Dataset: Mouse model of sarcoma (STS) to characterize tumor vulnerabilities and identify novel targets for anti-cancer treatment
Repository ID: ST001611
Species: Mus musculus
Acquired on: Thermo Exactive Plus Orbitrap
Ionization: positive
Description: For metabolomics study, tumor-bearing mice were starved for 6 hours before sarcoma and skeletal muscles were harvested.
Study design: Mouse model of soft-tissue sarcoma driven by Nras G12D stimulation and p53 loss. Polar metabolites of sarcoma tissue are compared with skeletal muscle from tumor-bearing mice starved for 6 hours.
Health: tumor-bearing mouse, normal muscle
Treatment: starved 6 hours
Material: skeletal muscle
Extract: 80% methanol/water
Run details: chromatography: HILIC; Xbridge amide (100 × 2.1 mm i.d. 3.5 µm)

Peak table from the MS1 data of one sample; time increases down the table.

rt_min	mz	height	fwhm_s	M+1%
5.19	221.170	4.4e4	10	35
5.19	441.333	2.8e4	11	-
5.26	740.524	7.9e4	43	-
5.28	84.283	2.0e5	14	-
5.28	137.051	4.9e4	26	-
5.28	84.282	4.2e4	10	-
5.30	758.625	1.7e5	36	38
5.30	280.155	1.1e5	24	18
5.30	156.150	7.4e4	11	-
5.33	793.592	1.8e5	60	-
5.33	774.543	1.0e5	40	53
5.33	758.661	4.8e4	41	46
5.33	84.286	4.6e4	43	-
5.33	189.641	4.5e4	47	-
5.33	434.283	2.4e4	13	-
5.33	189.892	2.1e4	41	-
5.33	809.649	1.9e4	23	-
5.35	762.580	6.5e4	37	-
5.35	537.169	4.7e4	20	25
5.35	110.035	2.1e4	27	-
5.38	152.057	1.7e5	6	-
5.38	758.640	1.3e5	41	42
5.38	138.043	1.1e5	20	-
5.38	767.541	5.4e4	57	-
5.38	87.287	4.3e4	18	-
5.38	81.289	3.1e4	16	-
5.38	119.035	2.1e4	16	-
5.42	87.175	1.3e5	16	-
5.42	307.044	3.4e4	26	-
5.45	88.076	4.7e5	24	-
5.45	291.070	1.1e5	27	16
5.45	782.493	4.2e4	13	44
5.45	778.536	2.3e4	24	49
5.47	820.585	4.5e5	47	55
5.47	84.396	4.3e5	43	-
5.47	114.066	4.1e5	23	-
5.47	792.589	3.6e5	59	-
5.47	766.574	2.9e5	54	52
5.47	780.552	2.5e5	56	50
5.47	716.523	9.3e4	43	44
5.47	796.525	7.8e4	52	-
5.47	84.508	7.7e4	36	-
5.47	818.606	6.6e4	50	-
5.47	87.287	6.4e4	6	-
5.47	81.289	3.7e4	14	-
5.49	578.039	2.4e4	43	-
5.49	137.054	1.9e4	17	-
5.52	304.212	4.4e5	23	16
5.52	136.062	2.1e5	41	-
5.52	123.055	1.8e5	10	-
5.52	141.139	1.5e5	14	9
5.54	434.032	2.3e4	28	-
5.61	819.610	3.9e4	43	-
5.61	433.782	2.6e4	24	54
5.61	170.154	2.0e4	13	-
5.64	724.528	1.7e5	42	42
5.64	742.538	1.2e5	46	50
5.64	221.163	5.4e4	17	-
5.64	300.947	4.0e4	67	-
5.64	759.600	4.0e4	10	-
5.64	797.528	3.2e4	52	-
5.64	81.394	2.5e4	15	-
5.64	430.244	2.4e4	6	-
5.64	185.115	2.0e4	56	-
5.66	88.076	4.3e5	9	-
5.66	139.050	4.0e5	16	6
5.66	123.055	1.5e5	6	-
5.66	268.152	3.2e4	25	-
5.66	578.374	2.8e4	37	60
5.66	784.659	2.5e4	61	50
5.66	331.003	2.0e4	71	-
5.71	246.165	2.8e4	30	-
5.73	268.104	8.3e4	23	-
5.78	136.062	3.1e5	16	-
5.78	130.134	6.2e4	12	-
5.81	114.066	4.4e5	42	-
5.81	146.118	2.6e5	29	9
5.81	87.175	2.0e5	41	-
5.81	720.554	1.4e5	57	42
5.81	100.112	1.4e5	33	-
5.81	750.544	1.3e5	48	47
5.81	266.139	1.0e5	23	16
5.81	138.055	9.8e4	27	9
5.81	87.287	7.4e4	37	-
5.81	87.174	4.7e4	28	-
5.81	757.621	3.6e4	52	-
5.81	823.604	3.4e4	51	-
5.81	89.730	1.9e4	12	-
5.83	776.557	2.5e4	76	-
5.83	126.066	2.4e4	25	-
5.83	218.944	2.3e4	51	-
5.83	175.087	2.2e4	18	-
5.90	209.105	3.3e4	40	-
5.93	104.992	8.3e4	72	-
5.93	120.966	2.2e4	51	-
5.95	142.134	1.2e5	16	9
5.95	160.133	5.2e4	31	-
5.95	158.118	3.8e4	25	-
5.95	762.544	1.9e4	28	50
5.98	746.570	3.8e5	51	45
